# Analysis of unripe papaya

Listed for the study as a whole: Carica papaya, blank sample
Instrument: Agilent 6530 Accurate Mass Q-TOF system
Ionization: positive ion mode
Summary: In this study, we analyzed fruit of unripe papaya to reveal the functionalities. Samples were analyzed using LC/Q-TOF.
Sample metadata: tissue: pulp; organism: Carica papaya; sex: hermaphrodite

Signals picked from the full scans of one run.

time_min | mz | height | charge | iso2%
11.74 | 182.981 | 1.9e3 | - | -
11.75 | 232.981 | 1.3e3 | - | -
11.75 | 129.021 | 1.3e3 | - | -
11.76 | 133.067 | 1.4e3 | - | -
11.76 | 142.999 | 3.3e3 | - | -
11.77 | 153.033 | 1.2e3 | - | -
11.78 | 175.976 | 1.2e3 | - | -
11.78 | 140.957 | 1.6e3 | - | -
11.78 | 157.996 | 1.6e3 | - | -
11.79 | 182.976 | 1.6e3 | - | -
11.80 | 182.979 | 1.9e3 | - | -
11.81 | 232.976 | 1.9e3 | - | -
11.83 | 128.951 | 1.7e3 | - | -
11.84 | 149.044 | 2.1e3 | - | -
11.85 | 114.985 | 1.3e3 | - | -
11.86 | 182.976 | 1.8e3 | - | -
11.90 | 142.959 | 1.3e3 | - | -
11.93 | 129.020 | 1.7e3 | - | -
11.93 | 140.958 | 1.4e3 | - | -
11.95 | 153.948 | 1.7e3 | - | -
11.97 | 96.961 | 1.9e3 | - | -
11.97 | 158.000 | 1.8e3 | - | -
11.98 | 185.063 | 1.5e3 | - | -
11.98 | 223.986 | 1.4e3 | - | -
12.00 | 142.958 | 1.3e3 | - | -
12.03 | 176.929 | 1.4e3 | - | -
12.04 | 116.053 | 1.7e3 | - | -
12.06 | 153.032 | 1.3e3 | - | -
12.07 | 158.002 | 1.8e3 | - | -
12.08 | 182.976 | 2.0e3 | - | -
12.10 | 128.024 | 1.8e3 | - | -
12.10 | 157.998 | 1.5e3 | - | -
12.14 | 140.953 | 1.5e3 | - | -
12.15 | 158.000 | 1.7e3 | - | -
12.18 | 128.024 | 1.5e3 | - | -
12.20 | 152.035 | 1.5e3 | - | -
12.22 | 151.948 | 2.2e3 | - | -
12.22 | 133.066 | 2.0e3 | - | -
12.23 | 129.022 | 1.2e3 | - | -
12.25 | 128.951 | 1.6e3 | - | -
12.27 | 232.978 | 2.1e3 | - | -
12.27 | 142.960 | 1.2e3 | - | -
12.28 | 182.979 | 1.7e3 | - | -
12.29 | 223.987 | 1.5e3 | - | -
12.30 | 140.954 | 1.7e3 | - | -
12.34 | 152.038 | 1.3e3 | - | -
12.35 | 152.035 | 1.4e3 | - | -
12.38 | 182.976 | 1.6e3 | - | -
12.41 | 129.020 | 1.4e3 | - | -
12.42 | 116.052 | 1.7e3 | - | -
12.43 | 128.950 | 1.3e3 | - | -
12.51 | 128.950 | 1.6e3 | - | -
12.52 | 149.043 | 2.7e3 | - | -
12.54 | 122.963 | 2.6e3 | - | -
12.55 | 128.024 | 1.7e3 | - | -
12.56 | 182.976 | 1.6e3 | - | -
12.57 | 223.987 | 1.6e3 | - | -
12.62 | 158.001 | 1.4e3 | - | -
12.66 | 153.031 | 1.2e3 | - | -
12.66 | 140.954 | 1.5e3 | - | -
12.68 | 182.979 | 1.9e3 | - | -
12.69 | 384.245 | 3.0e3 | - | -
12.70 | 158.001 | 2.1e3 | - | -
12.73 | 116.052 | 1.2e3 | - | -
12.76 | 182.974 | 1.6e3 | - | -
12.79 | 140.953 | 1.6e3 | - | -
12.79 | 130.964 | 1.7e3 | - | -
12.83 | 367.147 | 2.6e3 | 1 | -
12.86 | 153.948 | 1.5e3 | - | -
12.88 | 182.977 | 1.8e3 | - | -
12.88 | 128.023 | 1.2e3 | - | -
12.91 | 140.953 | 1.4e3 | - | -
12.93 | 232.979 | 1.3e3 | - | -
12.95 | 140.952 | 1.4e3 | - | -
12.97 | 143.000 | 3.1e3 | - | -
12.98 | 153.031 | 1.2e3 | - | -
13.04 | 129.020 | 1.3e3 | - | -
13.08 | 223.986 | 1.8e3 | - | -
13.10 | 182.975 | 1.5e3 | - | -
13.12 | 140.952 | 1.6e3 | - | -
13.13 | 232.977 | 1.3e3 | - | -
13.20 | 153.947 | 1.6e3 | - | -
13.20 | 117.090 | 1.3e3 | - | -
13.21 | 182.973 | 1.5e3 | - | -
13.21 | 128.951 | 1.2e3 | - | -
13.22 | 223.987 | 1.3e3 | - | -
13.24 | 114.090 | 3.8e3 | - | -
13.24 | 182.976 | 1.4e3 | - | -
13.25 | 129.020 | 1.2e3 | - | -
13.28 | 223.986 | 1.2e3 | - | -
13.34 | 153.948 | 1.3e3 | - | -
13.36 | 182.973 | 1.3e3 | - | -
13.41 | 158.000 | 1.9e3 | - | -
13.45 | 140.954 | 1.5e3 | - | -
13.47 | 140.955 | 1.3e3 | - | -
13.48 | 152.037 | 1.2e3 | - | -
13.49 | 419.243 | 3.1e3 | 1 | -
13.51 | 158.000 | 2.1e3 | - | -
13.54 | 332.130 | 1.7e3 | - | -
13.56 | 130.964 | 1.5e3 | - | -
13.56 | 298.232 | 1.4e3 | - | -
13.56 | 175.973 | 1.2e3 | - | -
13.57 | 129.021 | 1.3e3 | - | -
13.59 | 300.093 | 2.7e3 | - | -
13.61 | 96.961 | 1.7e3 | - | -
13.61 | 128.950 | 1.3e3 | - | -
13.66 | 296.168 | 3.1e3 | 1 | -
13.66 | 128.024 | 1.4e3 | - | -
13.67 | 317.099 | 1.3e3 | - | -
13.68 | 301.123 | 2.0e3 | - | -
13.68 | 182.976 | 1.5e3 | - | -
13.68 | 140.953 | 1.5e3 | - | -
13.69 | 117.090 | 2.8e3 | - | -
13.71 | 152.038 | 1.3e3 | - | -
13.74 | 206.098 | 2.3e3 | - | -
13.74 | 159.089 | 1.2e3 | - | -
13.81 | 152.035 | 1.5e3 | - | -
13.82 | 158.000 | 1.9e3 | - | -
13.95 | 128.950 | 1.2e3 | - | -
13.98 | 130.964 | 1.6e3 | - | -
14.03 | 182.974 | 1.3e3 | - | -
14.05 | 218.100 | 2.2e3 | - | -
14.09 | 182.977 | 1.3e3 | - | -
14.10 | 128.949 | 1.4e3 | - | -
14.13 | 158.000 | 2.1e3 | - | -
14.22 | 152.036 | 1.3e3 | - | -
14.23 | 157.082 | 1.3e3 | - | -
14.24 | 135.100 | 2.1e3 | - | -
14.25 | 59.049 | 2.8e3 | - | -
14.27 | 182.976 | 1.3e3 | - | -
14.28 | 117.090 | 1.3e3 | - | -
14.34 | 140.953 | 1.6e3 | - | -
14.35 | 182.972 | 1.2e3 | - | -
14.40 | 223.987 | 1.8e3 | - | -
14.40 | 130.963 | 1.2e3 | - | -
14.52 | 155.153 | 3.3e3 | - | -
14.52 | 140.951 | 1.2e3 | - | -
14.60 | 182.976 | 1.5e3 | - | -
14.60 | 130.963 | 1.2e3 | - | -
14.60 | 153.948 | 1.3e3 | - | -
14.61 | 223.988 | 1.4e3 | - | -
14.62 | 152.035 | 1.6e3 | - | -
14.62 | 158.001 | 1.7e3 | - | -
14.62 | 182.971 | 1.3e3 | - | -
14.63 | 385.230 | 3.9e3 | - | -
14.64 | 96.960 | 1.4e3 | - | -
14.65 | 151.948 | 1.5e3 | - | -
14.66 | 111.009 | 2.5e3 | - | -
14.81 | 140.952 | 1.2e3 | - | -
14.84 | 130.965 | 1.2e3 | - | -
14.85 | 182.972 | 1.4e3 | - | -
14.86 | 158.002 | 1.4e3 | - | -
14.87 | 130.963 | 1.3e3 | - | -
14.87 | 198.938 | 1.3e3 | - | -
14.88 | 158.000 | 1.5e3 | - | -
14.92 | 223.987 | 1.6e3 | - | -
14.92 | 149.043 | 1.3e3 | - | -
14.95 | 312.164 | 2.9e3 | - | -
14.99 | 223.987 | 1.4e3 | - | -
15.06 | 182.976 | 1.4e3 | - | -
15.09 | 182.974 | 1.2e3 | - | -
15.11 | 223.987 | 1.8e3 | - | -
15.13 | 223.985 | 1.4e3 | - | -
15.13 | 300.199 | 1.3e3 | - | -
15.16 | 327.225 | 1.3e3 | - | -
15.20 | 182.971 | 1.4e3 | - | -
15.25 | 254.173 | 3.2e3 | - | -
15.25 | 158.001 | 1.9e3 | - | -
15.27 | 128.023 | 1.3e3 | - | -
15.29 | 130.963 | 1.4e3 | - | -
15.30 | 504.239 | 1.9e3 | - | -
15.34 | 273.186 | 2.5e3 | - | -
15.36 | 182.969 | 1.2e3 | - | -
15.36 | 128.950 | 1.2e3 | - | -
15.42 | 391.158 | 1.9e3 | - | -
15.45 | 140.953 | 1.4e3 | - | -
15.48 | 182.973 | 1.3e3 | - | -
15.48 | 153.949 | 1.2e3 | - | -
15.50 | 182.970 | 1.2e3 | - | -
15.52 | 151.949 | 1.4e3 | - | -
15.54 | 152.066 | 1.6e3 | - | -
15.61 | 114.090 | 2.2e3 | - | -
15.64 | 128.024 | 1.3e3 | - | -
15.67 | 344.225 | 3.8e3 | - | -
15.67 | 182.971 | 1.3e3 | - | -
15.78 | 220.168 | 1.4e3 | - | -
15.79 | 504.239 | 2.5e3 | - | -
15.80 | 239.182 | 1.7e3 | - | -
15.81 | 223.987 | 1.9e3 | - | -
15.85 | 158.000 | 1.8e3 | - | -
15.87 | 293.098 | 1.3e3 | - | -
15.88 | 288.143 | 2.0e3 | - | -
15.90 | 274.199 | 2.3e3 | - | -
15.95 | 128.024 | 1.2e3 | - | -
15.95 | 182.968 | 1.4e3 | - | -
16.00 | 81.937 | 1.2e3 | - | -
16.01 | 223.988 | 1.8e3 | - | -
16.02 | 188.091 | 1.3e3 | - | -
16.03 | 168.049 | 2.7e3 | - | -
16.05 | 274.197 | 1.6e3 | - | -
16.07 | 441.136 | 1.6e3 | - | -
16.08 | 128.023 | 1.4e3 | - | -
16.09 | 420.188 | 1.3e3 | - | -
16.09 | 151.951 | 1.3e3 | - | -
16.10 | 127.025 | 3.9e3 | - | -
16.12 | 389.254 | 1.2e3 | - | -
16.14 | 188.093 | 1.8e3 | - | -
16.14 | 158.001 | 1.4e3 | - | -
16.15 | 223.988 | 1.7e3 | - | -
16.17 | 182.973 | 1.3e3 | - | -
16.18 | 372.199 | 2.8e3 | 1 | -
16.18 | 188.090 | 1.9e3 | - | -
16.23 | 140.953 | 1.6e3 | - | -
16.23 | 151.948 | 1.4e3 | - | -
16.24 | 158.963 | 3.4e3 | - | -
16.26 | 130.158 | 1.2e3 | - | -
16.28 | 59.049 | 1.7e3 | - | -
16.28 | 117.090 | 1.3e3 | - | -
16.31 | 238.069 | 3.8e3 | - | -
16.32 | 112.006 | 2.3e3 | - | -
16.34 | 140.952 | 1.3e3 | - | -
16.34 | 158.001 | 1.8e3 | - | -
16.40 | 158.964 | 3.4e3 | - | -
16.41 | 152.036 | 1.4e3 | - | -
16.42 | 193.142 | 3.7e3 | - | -
16.47 | 310.185 | 1.2e3 | - | -
16.48 | 182.969 | 1.4e3 | - | -
16.50 | 433.281 | 1.5e3 | - | -
16.55 | 194.080 | 2.6e3 | 1 | -
16.56 | 182.968 | 1.2e3 | - | -
16.62 | 111.011 | 1.7e3 | - | -
16.66 | 140.955 | 1.3e3 | - | -
16.66 | 223.985 | 1.6e3 | - | -
16.67 | 382.168 | 1.4e3 | - | -
16.67 | 168.049 | 2.9e3 | - | -
16.68 | 112.005 | 1.7e3 | - | -
16.70 | 223.990 | 1.5e3 | - | -
16.72 | 117.090 | 1.2e3 | - | -
16.72 | 182.965 | 1.3e3 | - | -
16.74 | 193.142 | 1.8e3 | - | -
16.74 | 230.099 | 1.2e3 | - | -
16.76 | 315.138 | 2.1e3 | - | -
16.77 | 310.183 | 2.1e3 | - | -
16.77 | 131.106 | 1.7e3 | - | -
16.79 | 149.952 | 2.1e3 | - | -
16.79 | 152.036 | 1.2e3 | - | -
16.83 | 143.000 | 2.3e3 | - | -
16.86 | 223.989 | 1.7e3 | - | -
16.86 | 140.954 | 1.3e3 | - | -
16.87 | 419.255 | 1.2e3 | - | -
16.87 | 256.190 | 3.7e3 | 1 | -
16.88 | 922.010 | 1.6e3 | - | -
16.90 | 203.139 | 1.3e3 | - | -
16.90 | 158.002 | 1.8e3 | - | -
16.92 | 255.938 | 1.3e3 | - | -
16.96 | 149.952 | 1.9e3 | - | -
17.00 | 266.174 | 1.2e3 | - | -
17.02 | 128.024 | 1.3e3 | - | -
17.06 | 313.137 | 1.6e3 | - | -
17.07 | 112.006 | 2.0e3 | - | -
17.07 | 252.084 | 1.6e3 | - | -
17.13 | 182.971 | 1.3e3 | - | -
17.16 | 158.964 | 3.1e3 | - | -
17.17 | 520.330 | 3.8e3 | 1 | -
17.20 | 151.949 | 1.3e3 | - | -
17.20 | 143.001 | 2.4e3 | - | -
17.29 | 223.988 | 1.9e3 | - | -
17.29 | 182.970 | 1.4e3 | - | -
17.31 | 111.011 | 1.7e3 | - | -
17.32 | 140.953 | 1.2e3 | - | -
17.33 | 355.262 | 1.3e3 | - | -
17.34 | 247.689 | 2.8e3 | - | -
17.35 | 223.986 | 1.5e3 | - | -
17.36 | 182.974 | 1.2e3 | - | -
17.39 | 149.952 | 1.7e3 | - | -
17.42 | 152.037 | 1.3e3 | - | -
17.44 | 564.359 | 2.1e3 | - | -
17.44 | 198.939 | 1.3e3 | - | -
17.51 | 158.965 | 3.2e3 | - | -
17.52 | 149.953 | 1.7e3 | - | -
17.52 | 223.992 | 1.6e3 | - | -
17.54 | 158.001 | 1.5e3 | - | -
17.58 | 158.963 | 2.4e3 | - | -
17.59 | 374.142 | 2.8e3 | - | -
17.59 | 223.989 | 1.8e3 | - | -
17.60 | 325.219 | 1.3e3 | - | -
17.60 | 198.939 | 1.5e3 | - | -
17.64 | 506.297 | 1.3e3 | - | -
17.66 | 152.037 | 1.3e3 | - | -
17.67 | 608.384 | 1.3e3 | 1 | -
17.67 | 182.973 | 1.4e3 | - | -
17.69 | 325.222 | 2.7e3 | - | -
17.74 | 158.002 | 1.7e3 | - | -
17.75 | 97.968 | 1.7e3 | - | -
17.76 | 149.953 | 2.1e3 | - | -
17.79 | 325.219 | 2.2e3 | - | -
17.79 | 223.988 | 1.9e3 | - | -
17.84 | 364.212 | 1.6e3 | - | -
17.89 | 223.987 | 1.8e3 | - | -
17.90 | 158.001 | 1.7e3 | - | -
17.91 | 142.999 | 1.9e3 | - | -
17.92 | 223.987 | 1.7e3 | - | -
17.96 | 182.970 | 1.2e3 | - | -
17.99 | 379.090 | 2.5e3 | 1 | -
18.00 | 395.065 | 1.6e3 | - | -
18.05 | 182.967 | 1.3e3 | - | -
18.09 | 357.231 | 1.3e3 | - | -
18.09 | 248.192 | 2.1e3 | - | -
18.15 | 140.951 | 1.3e3 | - | -
18.18 | 396.183 | 1.4e3 | - | -
18.18 | 182.969 | 1.4e3 | - | -
18.20 | 143.000 | 2.3e3 | - | -
18.23 | 184.187 | 1.8e3 | - | -
18.25 | 140.953 | 1.4e3 | - | -
18.27 | 379.248 | 1.4e3 | 2 | -
18.27 | 158.964 | 2.5e3 | - | -
18.27 | 128.024 | 1.2e3 | - | -
18.31 | 128.023 | 1.2e3 | - | -
18.33 | 223.987 | 1.8e3 | - | -
18.36 | 239.186 | 2.0e3 | 2 | -
18.36 | 477.364 | 1.9e3 | - | -
18.36 | 182.969 | 1.5e3 | - | -
18.38 | 396.183 | 2.4e3 | - | -
18.40 | 158.001 | 1.4e3 | - | -
18.43 | 401.258 | 1.4e3 | - | -
18.45 | 128.023 | 1.3e3 | - | -
18.49 | 182.966 | 1.3e3 | - | -
18.49 | 355.179 | 1.3e3 | - | -
18.49 | 158.964 | 2.6e3 | - | -
18.51 | 149.951 | 2.1e3 | - | -
18.52 | 251.183 | 3.9e3 | - | -
18.52 | 223.987 | 1.8e3 | - | -
18.54 | 59.049 | 1.3e3 | - | -
18.55 | 84.960 | 3.5e3 | - | -
18.60 | 457.118 | 2.7e3 | - | -
18.77 | 112.005 | 1.9e3 | - | -
18.84 | 183.191 | 1.4e3 | - | -
18.86 | 182.970 | 1.4e3 | - | -
18.87 | 112.006 | 2.2e3 | - | -
18.89 | 158.964 | 2.5e3 | - | -
18.94 | 158.962 | 2.3e3 | - | -
18.95 | 183.193 | 1.3e3 | - | -
18.96 | 198.939 | 1.3e3 | - | -
18.99 | 158.001 | 1.6e3 | - | -
18.99 | 207.157 | 1.6e3 | - | -
19.06 | 182.969 | 1.3e3 | - | -
19.07 | 158.965 | 2.1e3 | - | -
19.11 | 388.158 | 1.2e3 | - | -
19.14 | 217.106 | 1.3e3 | - | -
19.14 | 168.049 | 3.2e3 | - | -
19.15 | 151.948 | 1.3e3 | - | -
19.16 | 223.987 | 2.1e3 | - | -
19.20 | 182.965 | 1.4e3 | - | -
19.21 | 217.106 | 1.2e3 | - | -
19.22 | 158.963 | 2.2e3 | - | -
19.23 | 128.024 | 1.2e3 | - | -
19.26 | 383.261 | 2.2e3 | - | -
19.33 | 182.971 | 1.4e3 | - | -
19.35 | 182.967 | 1.2e3 | - | -
19.37 | 158.965 | 2.8e3 | - | -
19.42 | 158.001 | 1.4e3 | - | -
19.42 | 217.105 | 1.4e3 | - | -
19.55 | 182.970 | 1.2e3 | - | -
19.56 | 198.938 | 1.2e3 | - | -
19.57 | 158.002 | 1.2e3 | - | -
19.57 | 165.136 | 1.5e3 | - | -
19.61 | 122.963 | 1.7e3 | - | -
19.63 | 197.115 | 1.6e3 | - | -
19.64 | 185.113 | 2.9e3 | - | -
19.65 | 108.073 | 1.5e3 | - | -
19.69 | 182.973 | 1.3e3 | - | -
19.71 | 152.035 | 1.2e3 | - | -
19.72 | 182.968 | 1.2e3 | - | -
19.73 | 143.000 | 2.5e3 | - | -
19.75 | 111.009 | 2.2e3 | - | -
19.75 | 355.092 | 1.4e3 | - | -
19.75 | 223.987 | 2.2e3 | - | -
19.78 | 182.970 | 1.5e3 | - | -
19.80 | 241.204 | 3.8e3 | 2 | -
19.80 | 198.937 | 1.4e3 | - | -
19.89 | 410.198 | 3.0e3 | 1 | -
19.91 | 158.002 | 1.2e3 | - | -
19.92 | 149.951 | 1.6e3 | - | -
19.92 | 182.969 | 1.2e3 | - | -
19.93 | 128.023 | 1.2e3 | - | -
20.00 | 129.049 | 1.4e3 | - | -
20.05 | 182.969 | 1.2e3 | - | -
20.05 | 309.225 | 2.0e3 | - | -
20.10 | 103.955 | 1.3e3 | - | -
20.10 | 182.969 | 1.3e3 | - | -
20.11 | 164.135 | 1.4e3 | - | -
20.12 | 224.183 | 2.4e3 | - | -
20.12 | 158.965 | 2.1e3 | - | -
20.13 | 182.964 | 1.2e3 | - | -
20.17 | 359.043 | 1.3e3 | - | -
20.18 | 198.938 | 1.3e3 | - | -
20.22 | 182.967 | 1.4e3 | - | -
20.24 | 182.973 | 1.2e3 | - | -
20.25 | 129.052 | 2.1e3 | - | -
20.28 | 149.952 | 1.7e3 | - | -
